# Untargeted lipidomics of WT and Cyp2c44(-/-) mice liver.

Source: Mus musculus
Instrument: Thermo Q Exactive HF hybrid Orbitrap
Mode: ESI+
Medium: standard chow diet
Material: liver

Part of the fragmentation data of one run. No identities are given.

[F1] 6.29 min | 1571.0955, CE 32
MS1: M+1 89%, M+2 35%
116.4093	3
124.9994	7
184.0727	61
506.3590	9
524.3693	36
1047.7338	100
1048.7316	5
1571.0946	4

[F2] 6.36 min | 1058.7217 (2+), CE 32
184.0729	50
198.0882	5
386.0608	4
487.2788	3
506.3603	10
524.3698	18
525.3732	4
538.3853	5
546.3477	6
1047.7324	4
1058.7202	100
1069.7200	4
2013.3365	4
2014.3290	6

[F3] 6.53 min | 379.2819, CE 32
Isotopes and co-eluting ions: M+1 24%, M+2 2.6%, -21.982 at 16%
300.9779	1
379.2811	100

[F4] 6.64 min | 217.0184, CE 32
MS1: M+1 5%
67.0542	4
95.0851	7
97.0645	8
107.0853	5
119.0853	5
121.1009	4
125.0954	4
133.1004	5
139.0751	4
157.1002	5
159.1168	7
175.1109	7
199.1480	5
217.0178	100

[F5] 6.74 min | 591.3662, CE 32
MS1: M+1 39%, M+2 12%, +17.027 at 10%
69.0698	2
81.0696	1
83.0853	1
95.0853	2
107.0852	1
109.1012	2
121.1008	1
123.0412	1
123.0802	1
209.0932	1
235.0725	1
253.0835	1
573.4500	2
591.3644	100

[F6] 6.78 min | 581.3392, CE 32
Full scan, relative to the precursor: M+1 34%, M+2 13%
57.0699	1
59.0604	1
69.0696	1
81.0697	1
83.0853	1
95.0853	1
97.0647	1
109.1009	2
123.1167	1
184.0729	2
440.3448	1
563.5048	1
564.5030	1
581.3378	100

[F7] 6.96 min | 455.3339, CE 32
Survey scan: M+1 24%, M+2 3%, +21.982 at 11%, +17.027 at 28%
85.0283	2
455.3330	100

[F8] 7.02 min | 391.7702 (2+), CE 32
57.0700	10
69.0698	8
71.0855	11
81.0698	7
95.0854	8
135.0802	35
149.0232	31
179.1426	8
261.2212	9
321.2605	100
321.7620	39
331.2623	6
349.2740	13
405.3003	9

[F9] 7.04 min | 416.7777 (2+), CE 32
81.0698	17
93.0699	12
95.0854	20
109.1011	12
135.0800	23
179.1427	17
184.0729	14
203.1534	54
261.2206	19
331.2626	15
346.2679	100
346.7697	37
349.2733	20
416.7813	12

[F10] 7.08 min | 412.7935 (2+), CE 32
69.0698	13
81.0698	12
83.0490	10
86.0963	17
95.0853	14
97.0647	18
109.1010	11
125.0594	28
149.0263	10
184.0729	100
239.2367	14
395.3882	11
412.7931	51
641.5139	12

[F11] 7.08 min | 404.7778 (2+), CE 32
57.0700	4
67.0542	10
69.0698	6
81.0698	11
83.0853	4
95.0854	11
109.1010	6
123.0802	5
179.1427	10
261.2211	10
331.2629	8
334.2680	100
334.7697	36
349.2738	16

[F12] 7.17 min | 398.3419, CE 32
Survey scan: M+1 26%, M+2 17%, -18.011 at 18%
57.0701	1
82.0649	1
95.0855	1
339.3265	1
398.3411	100

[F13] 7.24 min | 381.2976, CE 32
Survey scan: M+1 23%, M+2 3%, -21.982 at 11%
300.9877	1
381.2968	100

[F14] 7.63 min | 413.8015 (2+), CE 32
60.0808	4
69.0698	4
71.0855	4
81.0698	4
86.0963	18
95.0854	4
124.9996	9
179.1424	5
184.0728	100
331.2625	8
387.2887	10
413.8004	54
643.5300	12
644.5343	4

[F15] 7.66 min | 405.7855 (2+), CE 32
57.0699	5
67.0541	5
69.0698	7
81.0697	7
83.0854	6
95.0854	7
123.0801	5
179.1425	8
247.2054	5
261.2211	11
331.2627	8
335.2757	100
335.7775	42
349.2736	16

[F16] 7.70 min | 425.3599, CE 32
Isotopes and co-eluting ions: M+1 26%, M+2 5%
95.0491	1
95.0851	1
109.0650	1
300.9739	1
425.3591	100

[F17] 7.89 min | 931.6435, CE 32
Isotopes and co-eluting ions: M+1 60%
485.3015	100
486.3045	4

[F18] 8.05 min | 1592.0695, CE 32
124.9996	13
184.0729	100
185.0764	5
780.5559	3
781.5530	2
830.5704	36
831.5734	37

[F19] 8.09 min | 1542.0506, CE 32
124.9995	12
184.0728	100
185.0763	6
780.5546	41
781.5578	40

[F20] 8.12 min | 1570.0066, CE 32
121.1008	6
124.9996	13
184.0728	92
185.0762	8
621.4879	100
622.4916	80
623.5001	10
624.5083	6
762.5076	59
763.5107	54
780.5546	8
781.5585	10
782.5601	8
808.5790	6

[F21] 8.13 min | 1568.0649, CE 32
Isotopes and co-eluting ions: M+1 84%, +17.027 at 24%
124.9995	11
184.0728	100
780.5545	37
781.5570	3
806.5701	33
807.5748	2

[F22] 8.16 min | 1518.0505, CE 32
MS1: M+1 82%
124.9996	10
184.0728	100
730.5381	56
731.5413	3
756.5542	13

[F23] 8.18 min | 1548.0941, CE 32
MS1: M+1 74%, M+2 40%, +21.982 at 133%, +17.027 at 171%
124.9996	12
172.0033	2
184.0729	100
756.5555	4
792.5546	3
1548.0970	64

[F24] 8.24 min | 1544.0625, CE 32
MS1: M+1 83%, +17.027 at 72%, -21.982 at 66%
124.9995	11
184.0728	100
185.0759	3
756.5560	6
780.5551	4
782.5698	42
783.5733	3
806.5700	7

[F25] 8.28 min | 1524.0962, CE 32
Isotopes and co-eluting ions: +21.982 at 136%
124.9994	12
169.3368	2
184.0728	100
300.9813	5
718.5379	4
806.5716	4
1524.0959	67

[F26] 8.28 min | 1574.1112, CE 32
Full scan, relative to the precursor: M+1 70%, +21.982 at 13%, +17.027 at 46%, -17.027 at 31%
124.9995	11
174.8937	2
184.0728	100
185.0761	2
768.5548	4
806.5711	5
1574.1123	66

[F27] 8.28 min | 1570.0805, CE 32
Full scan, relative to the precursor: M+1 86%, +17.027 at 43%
124.9995	11
184.0728	100
806.5701	73
807.5721	7

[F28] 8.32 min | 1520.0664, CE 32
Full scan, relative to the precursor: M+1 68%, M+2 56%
124.9995	12
184.0728	100
756.5544	5
806.5700	59
807.5721	3

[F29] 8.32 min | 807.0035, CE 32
60.0808	4
86.0963	21
124.9995	13
184.0728	100

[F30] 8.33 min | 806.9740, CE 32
60.0808	5
86.0963	23
124.9995	14
184.0728	100

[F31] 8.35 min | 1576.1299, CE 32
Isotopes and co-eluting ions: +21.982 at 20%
124.9995	13
175.2294	3
184.0728	100
185.0762	6
770.5707	2
806.5699	3
1576.1345	3

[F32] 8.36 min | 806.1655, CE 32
60.0808	3
86.0963	12
124.9996	6
184.0728	100

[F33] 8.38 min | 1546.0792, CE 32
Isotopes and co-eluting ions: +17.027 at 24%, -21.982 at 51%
124.9994	11
184.0728	100
782.5699	56
783.5743	4
806.5696	8
808.5858	9

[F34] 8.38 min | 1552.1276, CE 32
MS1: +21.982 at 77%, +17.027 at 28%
124.9995	12
172.4511	3
184.0728	100
770.5706	4
782.5706	4
1552.1276	76

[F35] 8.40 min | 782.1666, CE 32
60.0808	4
86.0963	16
124.9995	10
184.0728	100

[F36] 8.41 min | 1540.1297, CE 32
124.9995	14
171.2295	3
184.0728	100
185.0762	6
758.5710	2
782.5706	2
1540.1388	4

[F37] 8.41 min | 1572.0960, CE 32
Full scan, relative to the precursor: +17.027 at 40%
124.9994	12
184.0727	100
185.0761	6
782.5700	19
783.5730	18
808.5856	8
809.5884	8

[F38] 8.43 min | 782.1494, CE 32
60.0808	3
86.0963	14
124.9995	9
184.0729	100

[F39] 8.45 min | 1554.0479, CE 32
117.0697	6
119.0853	5
124.9995	13
131.0852	8
184.0728	100
185.0764	6
623.5034	91
624.5070	7
649.5190	100
650.5221	9
764.5230	62
765.5258	5
790.5471	92
791.5493	8

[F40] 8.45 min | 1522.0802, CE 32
124.9995	11
184.0728	100
732.5537	3
758.5698	68
759.5726	4

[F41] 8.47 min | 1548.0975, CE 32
124.9995	12
184.0728	100
185.0763	6
758.5703	28
759.5732	23
784.5853	8
785.5896	8

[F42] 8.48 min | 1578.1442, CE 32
124.9995	13
175.4534	3
184.0729	100
185.0762	6
758.5699	3
759.5735	2
820.5869	2
821.5889	2

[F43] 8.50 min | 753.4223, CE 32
71.0855	82
85.1011	71
85.8707	71
211.0961	59
217.2135	100
300.9857	89
552.6980	67

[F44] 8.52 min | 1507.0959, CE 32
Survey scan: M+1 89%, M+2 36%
124.9993	11
184.0728	100
300.9841	7
758.5698	59
759.5751	8

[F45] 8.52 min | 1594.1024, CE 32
124.9995	13
184.0729	100
185.0762	10
186.0769	2
758.5702	12
759.5731	11

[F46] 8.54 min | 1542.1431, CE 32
124.9995	12
171.3421	3
184.0728	100
758.5701	4
784.5858	4
1542.1434	75

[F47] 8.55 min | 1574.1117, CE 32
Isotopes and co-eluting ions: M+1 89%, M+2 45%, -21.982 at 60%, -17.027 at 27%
124.9996	12
184.0729	100
185.0764	3
758.5709	4
784.5857	34
785.5881	2
808.5860	13
809.5894	6
810.6002	19

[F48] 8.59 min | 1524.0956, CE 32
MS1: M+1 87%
124.9995	11
184.0728	100
758.5701	14
784.5856	56
785.5898	3
834.6020	3

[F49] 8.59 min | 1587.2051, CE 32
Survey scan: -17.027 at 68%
124.9995	13
176.4600	3
184.0728	100
185.0761	6
753.6125	2
834.6011	3
835.6047	2
1587.2233	5

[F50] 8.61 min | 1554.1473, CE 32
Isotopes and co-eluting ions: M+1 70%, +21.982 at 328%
124.9995	11
172.6755	2
184.0728	100
185.0762	4
601.5185	2
720.5543	3
834.6017	4
835.6024	2
836.6077	3
837.6110	3
1554.1461	64

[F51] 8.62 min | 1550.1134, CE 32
124.9995	12
184.0728	100
185.0762	6
834.6016	37
835.6043	40

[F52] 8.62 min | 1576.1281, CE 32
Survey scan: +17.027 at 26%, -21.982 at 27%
124.9995	13
184.0728	100
185.0762	6
834.6017	28
835.6046	32
836.6077	2

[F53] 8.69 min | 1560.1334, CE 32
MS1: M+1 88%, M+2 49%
124.9994	11
184.0727	100
185.0761	2
810.6009	60
811.6031	4
836.6171	3

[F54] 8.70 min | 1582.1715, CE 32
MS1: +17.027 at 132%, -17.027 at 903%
124.9995	11
184.0728	100
185.0762	5
761.5945	2
810.6065	3
1582.1799	60

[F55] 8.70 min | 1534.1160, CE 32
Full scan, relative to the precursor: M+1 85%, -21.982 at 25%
124.9995	11
184.0728	100
185.0759	2
601.5189	3
651.5360	4
792.5563	3
810.6013	71
811.6047	7

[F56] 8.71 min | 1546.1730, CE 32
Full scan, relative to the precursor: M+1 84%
124.9994	12
171.7898	3
184.0727	100
185.0761	3
760.5854	2
786.6018	2
1546.1720	73

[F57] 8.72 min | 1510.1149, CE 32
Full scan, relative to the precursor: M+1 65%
124.9996	11
184.0729	100
760.5855	51
761.5908	3
786.6026	16

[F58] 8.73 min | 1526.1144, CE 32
124.9995	11
184.0728	100
185.0763	7
734.5701	41
735.5732	34

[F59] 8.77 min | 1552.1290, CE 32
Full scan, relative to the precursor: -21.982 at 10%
124.9995	11
184.0728	100
185.0764	5
760.5853	38
761.5891	32
786.6014	8

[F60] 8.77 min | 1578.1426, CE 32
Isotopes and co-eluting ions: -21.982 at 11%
124.9995	11
184.0728	100
786.6014	84
787.6048	5
